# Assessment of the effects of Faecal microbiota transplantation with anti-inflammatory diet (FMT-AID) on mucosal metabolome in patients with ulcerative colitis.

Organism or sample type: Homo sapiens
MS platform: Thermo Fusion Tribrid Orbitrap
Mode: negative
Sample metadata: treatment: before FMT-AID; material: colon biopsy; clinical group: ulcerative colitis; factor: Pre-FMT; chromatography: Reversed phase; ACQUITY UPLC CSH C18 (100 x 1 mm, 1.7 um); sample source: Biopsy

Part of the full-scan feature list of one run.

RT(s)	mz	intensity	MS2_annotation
7	91.0035	5.4e6
10	91.0035	5.5e6
17	173.9261	1.4e5
23	75.0086	9.0e5
24	116.9284	1.8e6
24	146.9232	9.8e4
28	91.0035	5.1e6
28	115.9205	2.5e5
28	100.9334	2.0e5
28	144.9233	1.9e5
30	158.9784	2.5e6
30	130.9835	2.6e5
31	112.9855	4.9e6
31	226.9660	1.2e6
31	294.9535	6.2e5
31	362.9410	5.1e5
31	128.9593	4.9e5
31	378.9146	2.8e5
33	142.9961	2.2e5
33	173.0067	1.1e5
35	112.9855	1.5e7
35	248.9606	4.3e6
35	264.9345	3.2e6
35	332.9220	2.4e6
35	180.9730	2.1e6
35	316.9480	1.9e6
35	348.8959	1.6e6
35	400.9094	1.4e6
35	416.8833	1.3e6
35	280.9085	1.2e6
35	484.8707	1.2e6
35	468.8967	9.2e5
35	500.8447	7.7e5
35	196.9470	6.5e5
35	384.9354	6.2e5
35	432.8572	6.1e5
35	364.8698	5.0e5
35	536.8842	4.3e5
35	296.8824	2.0e5
35	282.9066	1.8e5
35	334.9201	1.7e5
35	212.9210	1.1e5
37	222.0497	3.0e5
39	131.0461	1.1e6
39	154.0621	1.0e6
39	173.1043	6.4e5	C6H14N4O2 [M-H]-
39	113.0355	1.1e5
39	257.0640	1.0e5
40	124.0073	2.3e7	C2H7NO3S [M-H]-
40	225.0616	4.5e6
40	118.0508	2.6e6	C4H9NO3 [M-H]-
40	249.0222	2.2e6
40	228.0643	1.6e6	C6H15NO6P-
40	271.0042	1.1e6
40	304.0709	8.1e5
40	239.0167	6.4e5	C6H12N2O4S2 [M-H]-
40	284.0988	6.1e5
40	168.0430	5.2e5	C4H11NO4P-
40	74.0246	2.2e5
40	79.9572	2.1e5
40	114.0195	1.8e5
40	125.0066	1.6e5
40	236.0777	1.5e5
40	214.0487	1.5e5
42	132.0301	2.3e7	C4H6NO4-
42	179.0561	2.0e6
42	147.0490	1.9e6
42	128.0352	1.8e6
42	286.0604	1.4e6
42	102.0559	8.7e5
42	88.0402	6.4e5
42	115.0036	3.8e5
42	146.0492	3.3e5
42	320.0753	3.2e5
42	113.0243	2.9e5
42	202.0788	2.9e5
42	96.9599	2.7e5
42	143.0349	2.4e5
42	119.0349	2.4e5
42	139.9844	2.3e5
42	299.1040	2.3e5
42	101.0243	2.1e5
42	124.0100	1.7e5
42	131.0825	1.7e5
42	302.0648	1.5e5
42	71.0137	1.4e5
42	266.0883	1.3e5
42	427.0890	1.0e5
42	131.0349	9.8e4
44	215.0329	9.4e6
44	195.0511	1.6e6
44	244.0229	1.5e6	C5H11NO8P-
44	221.9843	1.3e6
44	466.1237	1.2e6
44	165.0404	1.1e6	C5H9O6-
44	277.0332	5.9e5	C6H14O10P-
44	147.0298	5.8e5	C5H7O5-
44	174.0884	5.4e5	C6H12N3O3-
44	237.9888	4.4e5
44	230.0072	4.2e5
